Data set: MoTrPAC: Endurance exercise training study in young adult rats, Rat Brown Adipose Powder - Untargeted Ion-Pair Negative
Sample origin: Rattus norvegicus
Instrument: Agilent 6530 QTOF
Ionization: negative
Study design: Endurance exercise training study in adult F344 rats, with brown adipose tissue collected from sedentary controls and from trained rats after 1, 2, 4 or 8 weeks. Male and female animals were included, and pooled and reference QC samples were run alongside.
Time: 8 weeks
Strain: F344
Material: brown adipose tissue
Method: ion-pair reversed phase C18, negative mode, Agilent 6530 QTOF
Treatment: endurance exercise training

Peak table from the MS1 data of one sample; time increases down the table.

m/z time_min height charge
966.640 15.40 5.9e3 1
541.291 15.40 5.1e3 -
979.577 15.40 4.6e3 1
1143.582 15.40 4.6e3 1
818.204 15.40 4.1e3 -
363.221 15.40 4.0e3 -
339.229 15.40 3.1e3 -
645.278 15.40 2.8e3 -
561.358 15.40 2.7e3 -
356.227 15.40 2.6e3 -
1064.555 15.40 2.4e3 -
1084.620 15.42 1.1e4 1
1163.646 15.42 9.0e3 1
1075.694 15.42 6.2e3 1
1169.597 15.42 4.7e3 1
1071.681 15.42 2.9e3 1
560.380 15.42 2.6e3 -
622.371 15.42 2.2e3 -
546.295 15.42 2.1e3 -
662.366 15.44 9.8e3 1
437.291 15.44 8.4e3 1
1189.662 15.44 7.2e3 1
506.327 15.44 5.2e3 1
1101.710 15.44 4.3e3 1
435.253 15.44 3.9e3 -
613.289 15.44 3.5e3 1
498.248 15.44 3.2e3 -
566.349 15.44 3.2e3 -
774.565 15.45 1.0e4 1
729.385 15.45 7.4e3 1
633.352 15.45 6.0e3 1
748.550 15.45 4.8e3 1
630.378 15.45 3.4e3 1
903.182 15.45 3.3e3 1
1052.335 15.45 2.5e3 1
543.450 15.45 2.4e3 -
821.434 15.47 9.1e3 1
338.195 15.47 8.9e3 -
923.248 15.47 8.3e3 1
335.221 15.47 7.9e3 1
1008.224 15.47 5.3e3 1
1067.185 15.47 3.5e3 -
1093.202 15.47 3.3e3 1
1178.179 15.47 2.8e3 -
420.198 15.47 2.2e3 -
655.473 15.49 7.8e3 1
677.455 15.49 6.6e3 1
982.209 15.49 4.0e3 -
730.312 15.49 2.9e3 1
494.213 15.49 2.9e3 -
603.439 15.49 2.8e3 -
604.442 15.49 2.1e3 -
382.244 15.50 4.1e3 -
949.542 15.50 3.5e3 -
445.239 15.50 3.1e3 -
509.145 15.50 2.4e3 -
1120.667 15.52 1.0e4 1
1179.630 15.52 6.3e3 1
640.344 15.52 2.3e3 -
576.354 15.54 5.2e3 1
766.302 15.54 4.3e3 -
763.326 15.54 3.6e3 1
307.264 15.54 3.3e3 -
241.217 15.55 1.2e4 -
483.300 15.55 9.5e3 1
1058.592 15.55 9.4e3 1
1024.207 15.55 8.2e3 1
518.286 15.55 5.8e3 -
499.279 15.55 4.1e3 1
740.471 15.55 2.8e3 -
931.614 15.55 2.7e3 1
395.261 15.55 2.4e3 -
537.318 15.55 2.3e3 -
606.239 15.57 8.7e3 1
527.326 15.57 7.5e3 -
925.540 15.57 6.7e3 -
1109.185 15.57 5.4e3 1
743.446 15.57 4.7e3 1
1194.162 15.57 4.0e3 -
782.570 15.59 9.4e3 1
470.214 15.59 7.9e3 1
485.144 15.59 6.8e3 -
691.216 15.59 6.2e3 1
467.239 15.59 6.2e3 -
824.584 15.59 5.9e3 1
615.378 15.59 4.9e3 1
544.282 15.59 4.6e3 -
776.193 15.59 4.0e3 -
659.404 15.59 3.4e3 1
714.431 15.59 3.2e3 -
703.429 15.59 3.2e3 1
861.171 15.59 3.1e3 -
487.140 15.59 2.6e3 -
762.505 15.59 2.2e3 -
946.147 15.59 2.1e3 -
504.309 15.60 6.1e3 -
737.487 15.60 5.9e3 1
606.377 15.60 5.7e3 1
626.309 15.60 4.1e3 1
796.259 15.60 3.8e3 -
881.237 15.60 3.1e3 -
982.209 15.60 2.7e3 -
694.327 15.60 2.5e3 1
481.303 15.60 2.5e3 -
850.595 15.60 2.3e3 1
812.582 15.62 6.4e3 1
801.216 15.62 5.3e3 -
358.296 15.62 3.8e3 -
708.396 15.62 3.6e3 -
971.172 15.62 3.0e3 -
551.273 15.62 2.7e3 -
631.259 15.64 8.3e3 -
716.239 15.64 6.5e3 -
475.247 15.64 5.3e3 -
520.313 15.64 4.0e3 -
546.286 15.64 3.7e3 -
886.193 15.64 3.4e3 -
594.343 15.64 3.3e3 -
560.223 15.64 2.7e3 -
650.369 15.64 2.4e3 1
457.317 15.64 2.1e3 -
656.315 15.65 1.1e4 1
826.270 15.65 9.5e3 1
632.258 15.65 7.4e3 1
741.292 15.65 5.8e3 -
802.211 15.65 5.0e3 1
1081.203 15.65 4.1e3 1
653.340 15.65 2.8e3 -
1166.179 15.65 2.7e3 -
547.278 15.67 1.0e4 1
774.566 15.67 8.7e3 1
449.188 15.67 7.4e3 1
911.246 15.67 6.8e3 1
717.236 15.67 5.8e3 1
996.224 15.67 4.8e3 1
800.581 15.67 3.9e3 1
887.189 15.67 3.1e3 1
972.167 15.67 2.7e3 -
758.570 15.67 2.6e3 1
873.558 15.67 2.3e3 -
1057.144 15.67 2.1e3 -
666.433 15.69 9.0e3 1
461.145 15.69 8.9e3 1
443.240 15.69 8.9e3 1
883.677 15.69 7.6e3 1
765.275 15.69 5.7e3 1
609.525 15.69 5.3e3 1
850.252 15.69 4.4e3 -
531.192 15.69 3.5e3 -
528.217 15.69 3.1e3 -
384.237 15.69 2.8e3 -
748.440 15.69 2.7e3 -
1020.206 15.69 2.4e3 -
678.393 15.69 2.2e3 1
567.343 15.70 4.9e3 -
935.228 15.70 3.2e3 1
742.286 15.70 2.8e3 -
651.078 15.70 2.1e3 -
571.854 15.72 9.6e3 -
486.876 15.72 8.5e3 -
826.788 15.72 8.0e3 -
401.899 15.72 6.8e3 -
416.284 15.72 6.7e3 -
996.742 15.72 6.5e3 -
130.944 15.72 5.4e3 1
1166.694 15.72 3.9e3 -
316.921 15.72 3.9e3 -
396.147 15.72 3.6e3 -
564.364 15.72 3.3e3 -
132.924 15.72 2.5e3 -
458.170 15.72 2.2e3 -
953.042 15.72 2.1e3 -
566.102 15.72 2.0e3 -
631.471 15.74 8.2e3 1
714.265 15.74 7.6e3 1
711.289 15.74 6.0e3 1
626.348 15.74 5.6e3 1
481.124 15.74 2.1e3 -
565.287 15.75 1.1e4 1
384.312 15.75 6.7e3 1
650.264 15.75 5.6e3 1
735.243 15.75 5.5e3 -
802.598 15.75 4.4e3 1
681.486 15.75 4.1e3 -
628.321 15.75 3.9e3 -
798.275 15.75 3.6e3 -
387.287 15.75 3.5e3 1
820.221 15.75 3.4e3 -
883.252 15.75 2.4e3 -
905.198 15.75 2.4e3 -
791.290 15.75 2.3e3 1
824.596 15.75 2.1e3 1
706.312 15.77 6.2e3 1
810.599 15.77 4.5e3 1
496.229 15.77 3.6e3 -
1003.674 15.77 3.5e3 1
409.266 15.77 3.0e3 -
1088.652 15.77 2.7e3 1
876.266 15.77 2.1e3 -
1193.693 15.78 8.9e3 1
664.382 15.78 8.9e3 1
667.355 15.78 8.7e3 1
450.300 15.78 6.9e3 1
1066.704 15.78 2.8e3 1
325.273 15.78 2.5e3 -
698.288 15.78 2.5e3 -
1080.684 15.78 2.4e3 -
1051.517 15.78 2.1e3 1
1095.216 15.80 1.0e4 1
1180.195 15.80 7.7e3 1
974.384 15.83 7.7e3 1
613.337 15.83 3.9e3 -
231.944 15.83 3.7e3 -
1059.362 15.83 3.1e3 1
410.162 15.83 3.0e3 -
472.243 15.83 2.3e3 -
447.309 15.83 2.2e3 -
495.301 15.83 2.2e3 -
431.313 15.83 2.1e3 -
1144.339 15.85 2.4e3 1
596.351 15.85 2.3e3 -
506.326 15.85 2.1e3 -
530.327 15.85 2.1e3 -
1121.643 15.85 2.0e3 1
656.832 15.87 9.0e3 -
566.383 15.87 6.7e3 1
611.372 15.87 6.4e3 1
610.373 15.87 5.7e3 -
1081.718 15.87 4.7e3 -
479.285 15.87 4.4e3 -
654.336 15.87 2.1e3 -
741.809 15.88 7.9e3 -
911.764 15.88 6.4e3 -
877.498 15.88 6.0e3 1
715.416 15.88 6.0e3 1
755.445 15.88 3.9e3 1
250.145 15.90 4.3e3 -
433.332 15.90 3.4e3 1
712.440 15.90 2.2e3 1
562.359 15.90 2.1e3 -
692.447 15.90 2.1e3 -
914.244 15.92 9.7e3 1
999.221 15.92 8.1e3 1
979.716 15.92 7.1e3 1
1084.198 15.92 5.8e3 -
494.301 15.92 5.4e3 -
1169.175 15.92 4.7e3 -
403.284 15.92 4.0e3 1
1086.678 15.92 3.9e3 1
1054.350 15.92 3.7e3 1
1171.653 15.92 2.7e3 -
1064.694 15.92 2.1e3 -
820.221 15.93 1.0e4 1
387.252 15.93 8.3e3 1
905.198 15.93 6.2e3 -
205.084 15.93 5.5e3 -
426.359 15.93 5.3e3 1
992.654 15.93 4.5e3 -
1077.632 15.93 4.5e3 -
161.094 15.93 4.1e3 -
732.616 15.93 3.9e3 1
1075.153 15.93 3.4e3 -
491.321 15.93 3.3e3 -
572.355 15.93 2.2e3 -
983.609 15.95 5.2e3 1
1097.696 15.95 4.5e3 1
1182.671 15.95 3.5e3 1
1075.714 15.97 1.2e4 1
543.306 15.97 7.3e3 -
1173.630 15.97 6.5e3 1
647.291 15.97 4.1e3 -
644.317 15.97 4.0e3 1
1012.719 15.97 3.3e3 1
835.550 15.98 8.0e3 1
500.263 15.98 4.1e3 -
610.404 15.98 3.5e3 -
465.322 15.98 3.2e3 -
1009.744 15.98 3.0e3 1
1085.676 15.98 2.4e3 -
499.364 15.98 2.2e3 -
1190.717 16.00 1.0e4 1
437.267 16.00 6.8e3 1
789.444 16.00 6.2e3 1
1187.743 16.00 6.1e3 1
749.358 16.00 5.9e3 1
558.332 16.00 5.8e3 1
746.384 16.00 5.2e3 1
143.991 16.00 5.1e3 -
834.531 16.00 3.8e3 -
848.549 16.00 3.0e3 -
596.391 16.00 2.2e3 -
523.327 16.02 4.2e3 1
752.331 16.02 3.7e3 -
309.280 16.02 3.6e3 1
611.526 16.03 4.7e3 1
878.628 16.03 2.7e3 1
293.249 16.03 2.7e3 -
1046.689 16.03 2.5e3 -
578.364 16.05 4.0e3 1
391.251 16.05 2.3e3 -
682.601 16.07 2.9e3 1
1029.686 16.07 2.8e3 1
419.241 16.08 1.0e4 1
615.457 16.08 8.2e3 1
1056.817 16.08 4.7e3 1
811.677 16.08 4.6e3 1
945.577 16.08 3.4e3 1
948.553 16.08 2.6e3 1
630.386 16.08 2.3e3 -
942.605 16.08 2.1e3 -
414.358 16.08 2.1e3 -
422.213 16.10 1.1e4 1
549.344 16.10 8.6e3 1
437.144 16.10 6.9e3 1
618.432 16.10 4.7e3 1
613.344 16.10 3.9e3 -
425.188 16.10 3.8e3 1
504.217 16.10 2.3e3 -
434.169 16.10 2.3e3 -
1072.705 16.10 2.0e3 1
608.393 16.12 9.7e3 1
696.346 16.12 3.4e3 1
1134.730 16.12 2.6e3 1
634.320 16.12 2.2e3 -
602.350 16.13 3.5e3 1
559.471 16.15 6.2e3 1
537.489 16.17 8.7e3 1
1180.194 16.18 1.1e4 1
926.265 16.18 8.3e3 1
732.454 16.18 2.9e3 1
669.458 16.18 2.7e3 -
670.462 16.20 9.0e3 1
685.518 16.20 7.0e3 1
886.613 16.20 5.2e3 1
889.590 16.20 4.9e3 1
613.523 16.20 4.2e3 1
651.448 16.20 3.1e3 1
939.740 16.20 3.0e3 -
717.505 16.20 2.9e3 1
495.312 16.20 2.5e3 -
720.478 16.20 2.5e3 1
667.489 16.22 9.6e3 1
451.204 16.22 6.6e3 1
889.724 16.22 4.4e3 1
445.255 16.23 8.7e3 1
463.160 16.23 7.2e3 -
494.312 16.23 4.4e3 -
611.544 16.23 4.2e3 1
771.481 16.23 3.9e3 1
530.232 16.23 3.5e3 -
465.157 16.23 3.3e3 1
533.208 16.23 2.3e3 -
818.627 16.25 3.6e3 1
460.186 16.25 2.1e3 -
855.301 16.28 2.3e3 -
634.270 16.30 9.6e3 1
719.247 16.30 9.5e3 1
889.202 16.30 5.4e3 1
1059.157 16.30 4.7e3 -
974.179 16.30 3.8e3 1
546.316 16.30 3.0e3 -
1144.134 16.30 2.7e3 -
987.677 16.30 2.4e3 1
804.226 16.32 5.6e3 1
373.297 16.33 5.8e3 1
569.359 16.35 8.0e3 1
566.379 16.35 3.9e3 1
351.253 16.35 3.5e3 -
354.227 16.35 2.9e3 -
494.322 16.37 6.7e3 -
418.301 16.37 4.1e3 -
656.368 16.38 2.6e3 -
708.328 16.40 6.5e3 1
793.306 16.40 3.2e3 -
878.281 16.40 2.1e3 -
604.364 16.42 9.8e3 1
444.315 16.42 8.3e3 1
492.320 16.42 3.8e3 -
391.293 16.42 2.4e3 -
389.268 16.43 1.0e4 1
684.346 16.43 6.9e3 1
443.248 16.43 3.9e3 1
1194.211 16.43 2.3e3 -
489.177 16.43 2.1e3 -
392.242 16.45 1.0e4 1
389.309 16.45 1.0e4 1
854.300 16.45 6.3e3 1
386.328 16.45 5.7e3 1
769.323 16.45 4.8e3 1
1024.255 16.45 3.8e3 1
467.287 16.45 3.5e3 -
1109.233 16.45 3.0e3 1
468.287 16.45 2.2e3 -
637.516 16.45 2.1e3 -
939.278 16.47 5.1e3 1
399.317 16.47 3.2e3 -
481.124 16.47 2.6e3 -
433.332 16.47 2.3e3 -
1081.719 16.48 8.9e3 -
852.544 16.48 7.2e3 1
